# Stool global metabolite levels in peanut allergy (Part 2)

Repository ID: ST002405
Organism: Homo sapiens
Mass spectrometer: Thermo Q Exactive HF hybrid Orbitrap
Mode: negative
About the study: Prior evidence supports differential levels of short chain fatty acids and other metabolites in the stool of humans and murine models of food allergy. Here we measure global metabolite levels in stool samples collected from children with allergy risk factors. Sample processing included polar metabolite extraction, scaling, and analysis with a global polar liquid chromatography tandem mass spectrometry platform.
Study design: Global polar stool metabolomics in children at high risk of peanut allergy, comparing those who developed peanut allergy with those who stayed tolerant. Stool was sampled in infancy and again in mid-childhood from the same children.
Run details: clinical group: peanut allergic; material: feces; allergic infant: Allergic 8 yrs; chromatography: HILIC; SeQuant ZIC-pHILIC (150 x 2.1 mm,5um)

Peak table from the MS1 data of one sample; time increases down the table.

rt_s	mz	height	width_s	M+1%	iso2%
315	270.0982	4.2e4	8	-	-
316	331.1184	2.2e5	26	-	-
316	129.0548	1.5e5	28	-	-
316	106.0400	1.0e5	11	-	-
316	203.0555	1.0e5	69	-	-
316	249.0877	8.0e4	24	-	-
316	157.0499	7.5e4	15	-	-
316	197.0812	7.0e4	27	-	-
316	171.1384	6.2e4	10	-	-
316	315.1083	4.9e4	24	-	-
316	247.1547	4.8e4	8	-	-
316	83.0240	4.3e4	6	-	-
316	150.0965	4.2e4	31	-	-
318	231.1347	2.3e5	38	-	-
318	345.0976	1.4e5	25	-	-
318	115.0392	1.0e5	29	-	-
318	187.0969	1.0e5	35	-	-
318	114.0551	8.2e4	19	-	-
318	262.0943	6.1e4	29	-	-
318	85.0285	5.6e4	9	-	-
318	232.0825	4.4e4	42	-	-
318	90.0265	4.4e4	32	-	-
318	463.2699	4.3e4	32	-	-
319	133.9909	2.1e5	11	-	-
319	143.1069	1.0e5	9	-	-
319	163.0949	7.2e4	16	-	-
319	296.1136	5.5e4	31	-	-
319	169.0864	5.4e4	27	-	-
319	193.9948	4.5e4	8	-	-
321	185.0641	1.2e5	33	-	-
321	201.0765	1.0e5	66	-	-
321	157.1226	9.8e4	12	-	-
321	242.1518	8.8e4	15	33	-
321	87.0345	8.3e4	19	-	-
321	96.9687	7.6e4	32	-	-
321	470.2294	7.0e4	32	-	-
321	210.0766	5.8e4	42	-	-
321	87.0348	5.6e4	9	-	-
321	186.0222	5.5e4	16	-	-
321	203.1175	5.2e4	16	-	-
